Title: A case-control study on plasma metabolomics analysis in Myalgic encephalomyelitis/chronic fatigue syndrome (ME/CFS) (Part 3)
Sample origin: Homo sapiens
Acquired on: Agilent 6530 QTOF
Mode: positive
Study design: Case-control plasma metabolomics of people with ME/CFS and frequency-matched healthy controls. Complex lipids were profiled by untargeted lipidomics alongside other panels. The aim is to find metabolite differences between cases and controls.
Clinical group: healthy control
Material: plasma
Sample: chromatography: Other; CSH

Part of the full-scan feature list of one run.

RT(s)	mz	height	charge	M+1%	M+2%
601	1317.126	3.6e3	1	49	-
601	560.950	2.7e3	-	-	-
602	302.148	3.0e3	-	-	-
602	134.099	2.8e3	-	-	-
603	893.820	7.2e3	-	-	-
603	371.355	4.9e3	-	-	-
603	1654.408	4.6e3	1	117	69
603	861.766	4.1e3	-	-	-
603	883.650	3.2e3	-	-	-
603	323.192	3.0e3	-	-	-
603	140.903	2.9e3	-	-	-
603	867.683	7.6e3	1	59	-
603	909.669	5.2e3	1	79	63
603	841.666	3.7e3	1	79	-
603	667.613	2.8e3	-	-	-
604	912.774	2.4e3	-	-	-
605	868.693	4.5e3	-	-	-
605	1680.426	6.5e3	1	136	86
605	453.226	3.5e3	-	-	-
606	465.375	2.6e3	-	-	-
606	960.849	2.5e3	-	-	-
606	165.112	3.3e3	-	-	-
606	258.102	2.8e3	-	-	-
606	390.285	2.6e3	-	-	-
606	254.240	2.5e3	-	-	-
607	480.394	8.5e3	-	-	-
607	258.097	3.6e3	-	-	-
607	995.640	3.6e3	1	66	34
607	1053.599	3.1e3	-	-	-
607	281.166	2.9e3	-	-	-
607	994.640	2.7e3	-	-	-
607	303.307	4.1e3	-	-	-
608	393.286	3.0e3	-	-	-
608	994.650	3.0e3	-	-	-
608	855.738	2.9e3	1	63	-
608	972.810	1.2e4	1	75	62
608	1051.597	2.9e3	-	-	-
608	393.292	2.5e3	-	-	-
609	935.683	1.3e4	1	61	54
609	939.809	6.1e3	-	-	-
609	919.715	5.5e3	-	-	-
609	300.144	4.6e3	-	-	-
609	300.286	3.8e3	-	-	-
609	694.634	2.6e3	-	-	-
609	993.642	4.2e3	-	-	-
609	985.882	4.0e3	-	-	-
609	953.783	3.2e3	-	-	-
609	1054.600	2.6e3	1	62	-
609	938.805	2.5e3	-	-	-
610	941.831	9.4e3	-	-	-
611	910.783	1.3e4	1	75	-
611	961.701	6.1e3	1	94	-
611	716.634	6.0e3	-	-	-
611	153.137	4.5e3	-	-	-
611	1041.934	3.7e3	-	-	-
611	964.811	3.6e3	-	-	-
611	783.724	3.6e3	-	-	-
611	305.244	4.3e3	-	-	-
611	230.139	3.9e3	-	-	-
611	921.719	2.5e3	-	-	-
612	1368.152	4.4e3	1	101	58
612	782.721	5.8e3	-	-	-
612	936.791	5.4e3	-	-	-
612	732.663	5.3e3	-	-	-
612	675.597	4.5e3	-	-	-
612	711.546	3.4e3	1	58	-
612	893.824	2.8e3	-	-	-
613	746.679	6.5e3	1	56	-
613	506.415	2.5e3	-	-	-
613	975.813	7.1e3	1	64	-
613	978.844	5.9e3	1	69	-
613	839.710	5.5e3	1	73	-
613	852.734	4.4e3	-	-	-
613	199.169	2.7e3	-	-	-
614	953.766	7.2e3	-	-	-
614	1032.892	6.5e3	1	63	-
614	964.823	4.9e3	1	63	-
614	733.667	3.4e3	1	41	-
614	254.822	2.9e3	-	-	-
614	1004.859	2.8e3	1	63	-
614	239.149	2.7e3	-	-	-
614	238.210	3.4e3	-	-	-
614	548.928	3.2e3	-	-	-
615	1018.878	1.3e4	1	75	-
615	254.242	3.8e3	-	-	-
616	919.847	8.6e3	1	48	-
616	300.147	4.9e3	-	-	-
616	199.173	3.4e3	-	-	-
616	200.073	2.8e3	-	-	-
617	453.228	5.2e3	1	34	-
617	545.936	2.5e3	-	-	-
617	946.865	8.0e3	-	-	-
617	138.906	5.2e3	-	-	-
617	242.225	4.3e3	-	-	-
618	865.725	1.3e4	1	67	-
618	214.192	9.4e3	-	-	-
618	1351.369	5.6e3	1	125	83
618	559.949	5.1e3	-	-	-
618	1350.370	4.0e3	-	-	-
618	338.091	3.4e3	-	-	-
618	426.198	3.1e3	-	-	-
618	606.973	3.0e3	-	-	-
618	134.099	2.7e3	-	-	-
618	752.557	2.5e3	-	-	-
619	974.821	4.9e3	-	-	-
619	136.063	2.7e3	-	-	-
620	972.881	4.8e3	-	-	-
620	252.227	3.3e3	-	-	-
620	1020.891	8.2e3	1	59	-
620	725.695	4.8e3	-	-	-
620	682.648	4.7e3	-	-	-
620	696.657	4.1e3	-	-	-
620	752.571	2.9e3	-	-	-
620	258.097	2.6e3	-	-	-
620	414.272	2.6e3	-	-	-
620	560.951	2.6e3	-	-	-
620	323.197	2.5e3	-	-	-
620	272.256	2.5e3	-	-	-
621	1268.122	9.7e3	1	95	52
621	710.680	9.7e3	1	55	18
621	724.695	8.4e3	1	40	-
621	645.558	7.1e3	1	42	-
621	1242.104	3.9e3	1	103	-
621	1034.906	3.6e3	1	66	-
621	256.820	3.5e3	-	-	-
621	196.864	3.0e3	-	-	-
621	891.747	9.4e3	-	-	-
621	493.407	8.6e3	1	27	-
621	135.084	6.7e3	-	-	-
621	716.631	5.6e3	-	-	-
621	550.628	4.1e3	-	-	-
621	919.718	3.8e3	-	-	-
621	991.915	3.5e3	-	-	-
621	353.249	2.7e3	-	-	-
621	140.903	2.7e3	-	-	-
622	1294.139	1.1e4	1	93	48
622	413.265	8.8e3	-	-	-
622	905.766	8.3e3	-	-	-
622	977.829	4.0e3	-	-	-
622	302.150	3.2e3	-	-	-
622	880.819	3.1e3	-	-	-
622	987.713	2.4e3	-	-	-
622	352.247	6.6e3	-	-	-
622	178.120	3.3e3	-	-	-
623	242.121	7.1e3	-	-	-
623	230.140	4.0e3	-	-	-
623	130.105	3.4e3	-	-	-
624	722.681	1.2e4	1	51	-
624	687.547	1.1e4	1	50	30
624	802.698	3.6e3	-	-	-
624	732.538	3.4e3	-	-	-
624	708.665	1.2e4	1	60	-
624	372.360	1.1e4	-	-	-
624	1020.919	8.8e3	1	47	-
624	695.637	8.5e3	-	-	-
624	936.805	5.9e3	1	89	-
624	243.210	4.9e3	-	-	-
624	881.826	4.8e3	-	-	-
624	799.741	4.5e3	-	-	-
624	136.066	3.5e3	-	-	-
625	912.797	8.3e3	-	-	-
625	393.290	7.6e3	-	-	-
625	219.210	4.3e3	-	-	-
625	845.446	3.9e3	1	68	-
625	257.225	3.9e3	-	-	-
625	261.149	3.0e3	-	-	-
625	550.633	2.5e3	-	-	-
625	206.089	1.1e4	-	-	-
625	419.311	2.5e3	-	-	-
625	965.822	2.4e3	-	-	-
626	847.450	6.2e3	-	-	-
626	885.681	3.1e3	-	-	-
626	239.147	2.7e3	-	-	-
626	674.583	7.7e3	1	31	-
626	801.695	6.4e3	-	-	-
626	194.117	5.2e3	-	-	-
626	856.730	4.3e3	-	-	-
626	313.287	3.9e3	-	-	-
626	136.063	3.3e3	-	-	-
626	383.328	3.2e3	-	-	-
626	843.687	2.9e3	-	-	-
626	134.100	2.9e3	-	-	-
626	167.149	2.5e3	-	-	-
627	663.454	1.1e4	1	50	-
627	864.793	9.5e3	-	-	-
627	868.817	4.8e3	-	-	-
627	913.684	4.5e3	-	-	-
627	688.556	4.5e3	-	-	-
627	386.377	4.3e3	-	-	-
627	911.688	8.7e3	-	-	-
627	912.788	8.0e3	-	-	-
627	195.122	5.5e3	-	-	-
627	281.165	5.3e3	-	-	-
627	1658.444	4.3e3	1	113	65
627	161.132	3.5e3	-	-	-
627	214.092	2.6e3	-	-	-
628	300.145	9.6e3	-	-	-
628	188.054	7.6e3	-	-	-
628	150.026	7.1e3	-	-	-
628	1055.610	3.1e3	-	-	-
